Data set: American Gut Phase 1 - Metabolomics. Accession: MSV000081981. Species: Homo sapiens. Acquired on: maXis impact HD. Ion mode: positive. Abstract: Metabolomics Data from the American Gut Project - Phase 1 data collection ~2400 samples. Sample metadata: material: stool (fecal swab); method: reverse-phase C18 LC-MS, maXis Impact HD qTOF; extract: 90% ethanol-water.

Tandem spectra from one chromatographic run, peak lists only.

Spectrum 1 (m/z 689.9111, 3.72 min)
89.0589 395; 133.0866 433; 177.1128 389; 221.1421 190; 681.3894 192; 681.8959 293; 682.3877 180; 687.4405 408; 687.9397 361; 689.9113 999

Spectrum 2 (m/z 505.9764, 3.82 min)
87.0423 125; 89.0588 732; 102.0664 221; 124.0786 272; 133.0847 999; 134.0875 120; 146.0930 266; 155.0985 425; 177.1120 639; 221.1371 158

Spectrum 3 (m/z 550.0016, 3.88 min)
80.0557 143; 89.0585 733; 102.0662 293; 124.0815 246; 133.0850 999; 146.0934 157; 155.0980 185; 177.1125 590; 199.1230 280; 243.1492 143

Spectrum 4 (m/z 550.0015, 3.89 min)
89.0583 661; 102.0672 422; 124.0798 397; 133.0863 745; 155.0958 248; 164.1051 167; 177.1115 999; 199.1264 190; 221.1361 274; 547.3700 217

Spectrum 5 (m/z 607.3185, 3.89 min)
89.0611 141; 180.1012 999; 301.1507 154; 303.1329 163; 303.1687 527; 304.1669 126; 317.1497 534; 319.1629 132; 605.2919 166; 607.3242 961

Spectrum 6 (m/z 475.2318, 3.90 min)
133.0856 500; 163.1139 472; 185.0944 680; 199.1089 666; 217.1256 472; 281.1520 506; 337.1681 492; 351.1956 971; 369.2075 513; 397.1971 999

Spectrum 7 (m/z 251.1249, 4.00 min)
101.0578 61; 134.0459 97; 135.0659 54; 139.0743 65; 182.0475 67; 194.0502 57; 216.0468 59; 218.8737 57; 223.1263 54; 251.1255 999

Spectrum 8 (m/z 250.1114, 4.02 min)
134.0443 68; 140.0278 97; 167.0235 58; 177.0171 50; 182.0484 999; 183.0452 74; 194.0448 52; 202.1070 52; 208.0751 47; 250.1117 854

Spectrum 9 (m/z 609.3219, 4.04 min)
124.0751 52; 180.1015 999; 181.1011 87; 182.0797 54; 303.1715 270; 304.1696 70; 305.1859 134; 428.2163 95; 484.2415 66; 609.3292 107

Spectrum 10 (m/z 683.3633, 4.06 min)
192.1025 262; 194.1164 320; 266.1021 999; 267.1043 207; 293.1871 173; 303.1710 219; 319.2025 138; 344.1706 206; 391.1833 600; 683.3661 180

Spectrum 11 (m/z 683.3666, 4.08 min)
192.1039 324; 194.1156 360; 204.1013 130; 220.0953 160; 266.1015 999; 303.1707 281; 319.2017 131; 391.1876 317; 681.3497 160; 683.3616 228

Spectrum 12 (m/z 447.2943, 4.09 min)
161.1292 25; 237.0813 29; 389.2978 30; 395.2839 28; 427.2406 27; 428.3163 185; 429.3181 48; 430.3326 152; 445.2201 36; 447.2936 999

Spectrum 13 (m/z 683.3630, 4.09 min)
192.1014 421; 194.1155 355; 220.0948 223; 266.1010 999; 303.1701 457; 319.2024 283; 389.1721 333; 391.1853 485; 392.1946 243; 681.3510 295

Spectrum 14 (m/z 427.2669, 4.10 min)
117.0897 216; 129.1034 98; 137.0609 116; 215.1304 129; 267.1356 109; 301.1855 113; 425.1738 296; 425.2787 102; 425.3177 160; 427.2669 999

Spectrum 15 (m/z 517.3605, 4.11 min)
84.0804 112; 119.0836 135; 144.0802 103; 147.1181 211; 161.0962 170; 210.1384 101; 246.1639 121; 389.6893 119; 499.3314 105; 517.3663 999

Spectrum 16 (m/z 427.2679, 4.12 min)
99.1360 142; 126.0928 160; 133.0954 123; 165.1243 102; 301.1837 197; 424.2880 134; 425.1967 186; 425.2483 107; 425.2794 176; 427.2694 999

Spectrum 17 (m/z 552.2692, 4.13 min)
180.1398 696; 208.1362 557; 301.1895 440; 371.1947 474; 424.2622 277; 426.2694 298; 527.1987 313; 549.3414 999; 550.3477 450; 552.2659 539

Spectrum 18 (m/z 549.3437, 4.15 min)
180.1400 134; 299.1746 999; 300.1800 487; 301.1868 153; 371.1964 158; 424.2568 153; 426.2712 141; 547.3255 391; 547.3772 126; 549.3431 861

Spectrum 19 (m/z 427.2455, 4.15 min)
109.0965 481; 156.0876 316; 254.0810 352; 278.2042 366; 301.1877 999; 367.1706 366; 424.2826 331; 425.1801 338; 425.2585 532; 425.2829 517

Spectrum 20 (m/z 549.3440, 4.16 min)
225.1372 81; 299.1748 999; 300.1820 754; 301.1870 218; 371.1919 69; 424.2591 106; 425.2663 140; 426.2691 87; 547.3300 297; 549.3414 735

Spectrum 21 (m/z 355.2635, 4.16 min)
81.0696 128; 109.1002 89; 117.0696 111; 145.0996 118; 147.1190 116; 159.1170 122; 173.1269 79; 175.1437 98; 302.1299 78; 355.2667 999

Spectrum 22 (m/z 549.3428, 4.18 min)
225.1408 112; 227.1548 81; 299.1756 975; 300.1817 961; 301.1882 307; 424.2574 192; 425.2635 129; 426.2728 105; 547.3279 251; 549.3431 999

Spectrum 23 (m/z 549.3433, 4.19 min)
225.1362 72; 226.1432 57; 241.1682 60; 299.1763 999; 300.1819 838; 301.1879 235; 424.2591 108; 425.2679 192; 547.3290 223; 549.3423 691

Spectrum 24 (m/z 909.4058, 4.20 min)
159.0819 45; 217.0856 55; 245.1206 53; 247.0984 53; 413.1925 106; 437.1980 97; 455.2088 999; 456.2090 360; 457.2209 52; 459.2355 49

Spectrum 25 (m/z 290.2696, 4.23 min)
145.1011 51; 163.0736 38; 195.0667 44; 225.0905 37; 228.2333 644; 229.0907 36; 229.2317 53; 272.2556 44; 275.1232 35; 290.2712 999

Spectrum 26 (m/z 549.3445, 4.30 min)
225.1357 60; 241.1702 73; 299.1754 999; 300.1819 899; 301.1853 243; 424.2587 136; 425.2653 113; 426.2764 78; 547.3287 221; 549.3442 908

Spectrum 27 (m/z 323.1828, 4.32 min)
88.0450 36; 117.0720 36; 141.0710 43; 175.0071 40; 296.1064 71; 303.1153 38; 303.2029 39; 303.8593 63; 307.0977 39; 323.1837 999

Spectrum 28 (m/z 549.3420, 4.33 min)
164.0721 51; 225.1377 75; 285.1607 56; 299.1758 967; 300.1833 954; 301.1855 142; 424.2585 95; 425.2689 167; 547.3307 268; 549.3444 999

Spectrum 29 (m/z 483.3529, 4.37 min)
104.1049 433; 117.0903 999; 126.0892 144; 175.1326 443; 184.0715 536; 213.1338 116; 233.1724 240; 421.2188 134; 468.2786 124; 481.2643 332

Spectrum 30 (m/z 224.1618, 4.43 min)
93.0696 47; 113.9601 47; 155.9738 47; 164.0568 49; 190.9991 108; 197.8584 47; 207.0314 148; 209.0125 59; 212.8933 47; 224.1597 999

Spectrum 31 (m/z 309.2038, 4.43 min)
95.0844 102; 107.0539 85; 159.0915 90; 214.2172 142; 270.2038 94; 289.1516 139; 293.2109 146; 307.2440 87; 307.2624 128; 309.2072 999

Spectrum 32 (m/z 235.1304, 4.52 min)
81.0702 63; 101.9943 71; 120.0812 61; 149.0911 63; 167.0396 74; 175.1451 74; 191.0708 89; 194.9086 61; 225.1032 79; 235.1293 999

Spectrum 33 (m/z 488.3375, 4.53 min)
114.0534 123; 161.0943 118; 201.1640 109; 209.1310 112; 272.2113 145; 428.3082 334; 429.3207 190; 443.3563 103; 453.3021 103; 488.3387 999

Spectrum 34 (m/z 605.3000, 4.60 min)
133.0862 60; 200.1122 81; 287.1386 60; 301.1082 61; 301.1543 999; 302.1606 174; 303.1118 70; 305.1501 134; 602.3334 61; 605.3085 61

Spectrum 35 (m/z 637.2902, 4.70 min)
207.1137 166; 229.1318 171; 269.1377 174; 273.1617 166; 301.1545 735; 302.1558 295; 346.1924 154; 371.1657 143; 590.3148 163; 637.2841 999

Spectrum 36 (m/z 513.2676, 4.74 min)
96.9604 70; 178.1257 78; 223.1688 71; 333.2970 75; 367.1582 68; 425.2000 68; 443.2144 98; 461.2193 86; 511.2288 176; 513.2651 999

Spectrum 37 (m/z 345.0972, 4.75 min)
133.0659 35; 154.9969 33; 182.9901 118; 300.0776 38; 312.0618 100; 313.0672 46; 315.0507 955; 316.0522 94; 330.0761 204; 345.0970 999

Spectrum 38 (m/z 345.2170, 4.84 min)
146.0585 103; 147.0555 74; 170.0607 44; 184.0741 104; 206.0672 59; 284.1991 150; 285.1974 307; 286.1955 70; 343.2098 44; 345.2176 999

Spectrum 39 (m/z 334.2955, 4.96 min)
109.1001 28; 134.0761 29; 162.1080 30; 166.1055 54; 177.1638 36; 210.2247 36; 242.2467 273; 243.2521 93; 286.2796 95; 334.2965 999

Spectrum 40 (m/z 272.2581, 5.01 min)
88.0794 66; 100.0734 70; 106.0838 68; 212.2018 53; 212.2387 151; 213.0835 39; 254.2491 999; 255.2541 287; 256.2628 160; 272.2594 779

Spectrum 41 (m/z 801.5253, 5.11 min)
411.2505 999; 412.2541 260; 413.2648 145; 414.2683 34; 799.5129 44; 801.5250 24

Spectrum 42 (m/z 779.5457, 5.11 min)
147.1165 94; 325.2531 441; 326.2573 118; 353.2474 195; 371.2577 999; 372.2615 280; 373.2711 130; 389.2688 696; 390.2718 178; 391.2833 163

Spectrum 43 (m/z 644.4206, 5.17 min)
119.0847 433; 120.0841 45; 135.0791 199; 147.0656 87; 230.2464 999; 231.2478 119; 281.1427 126; 335.1642 45; 415.2104 428; 416.2177 82

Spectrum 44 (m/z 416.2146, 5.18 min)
119.0848 999; 120.0883 112; 135.0797 139; 416.2153 22

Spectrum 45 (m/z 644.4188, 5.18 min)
119.0853 506; 120.0887 39; 129.0580 55; 135.0790 200; 212.2343 102; 230.2475 999; 231.2514 149; 281.1373 85; 415.2136 273; 416.2143 103

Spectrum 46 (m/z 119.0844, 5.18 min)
78.9836 256; 119.0875 999

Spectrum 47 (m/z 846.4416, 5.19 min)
81.0678 97; 119.0854 456; 133.1036 127; 135.0794 263; 281.1375 300; 415.2108 999; 416.2123 295; 432.2372 500; 433.2444 157; 437.1897 255

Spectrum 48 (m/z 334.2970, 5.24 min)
88.0739 23; 132.1012 57; 166.1090 30; 212.2033 17; 242.2482 381; 243.2499 50; 275.0844 19; 286.2747 79; 287.2781 37; 334.2933 999

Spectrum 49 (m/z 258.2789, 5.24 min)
140.0072 28; 185.0170 29; 198.1824 122; 212.2021 108; 213.2086 61; 216.1968 31; 236.1371 104; 240.2160 31; 245.1454 54; 258.2793 999

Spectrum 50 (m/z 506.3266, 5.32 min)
117.0712 53; 124.9990 70; 165.1294 40; 184.0734 999; 185.0744 95; 315.1705 39; 337.2751 258; 503.2816 75; 504.2854 54; 506.3244 178

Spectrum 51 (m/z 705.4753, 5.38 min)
261.1870 64; 337.2507 150; 339.2700 62; 355.2646 497; 356.2652 171; 357.2782 999; 358.2816 283; 373.2735 569; 374.2763 185; 375.2915 72

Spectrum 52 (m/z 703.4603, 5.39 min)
319.2429 63; 337.2520 393; 338.2551 110; 355.2646 999; 356.2668 267; 357.2782 445; 358.2810 85; 373.2755 879; 374.2783 237; 375.2864 65

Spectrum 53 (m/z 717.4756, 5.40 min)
213.1619 82; 337.2516 373; 338.2520 66; 355.2634 999; 356.2671 273; 357.2776 357; 358.2896 69; 373.2731 929; 374.2756 265; 375.2811 76

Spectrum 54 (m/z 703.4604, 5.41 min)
213.1627 47; 225.1629 51; 229.1591 77; 316.2875 72; 337.2514 261; 355.2632 999; 356.2653 258; 357.2769 225; 373.2740 800; 374.2771 151

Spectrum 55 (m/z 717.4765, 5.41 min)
213.1623 120; 319.2407 78; 337.2509 373; 338.2535 113; 355.2631 999; 356.2668 392; 357.2762 124; 358.2755 74; 373.2731 905; 374.2806 232

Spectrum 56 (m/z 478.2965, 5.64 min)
81.0673 70; 133.0991 111; 165.0865 80; 184.0012 66; 306.2842 135; 337.2743 999; 338.2757 231; 454.1712 87; 472.1809 90; 478.2922 558

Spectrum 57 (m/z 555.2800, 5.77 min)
123.1147 105; 133.0898 112; 177.1242 85; 259.0437 79; 421.9944 70; 495.2497 128; 496.2614 139; 520.3000 88; 535.3892 83; 555.2809 999

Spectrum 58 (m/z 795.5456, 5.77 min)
87.0448 22; 95.0867 22; 177.1146 30; 339.2951 22; 435.3030 20; 631.3389 24; 791.5876 44; 792.5629 25; 793.4182 25; 795.5461 999

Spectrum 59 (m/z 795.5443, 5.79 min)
282.2844 17; 313.2767 32; 316.2805 25; 436.2841 16; 454.2940 79; 455.2894 34; 617.3207 16; 791.5912 27; 792.5771 23; 795.5468 999

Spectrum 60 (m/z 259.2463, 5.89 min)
212.2370 61; 230.2476 999; 231.2490 153; 240.2321 371; 240.2677 22; 241.2372 79; 259.2464 463
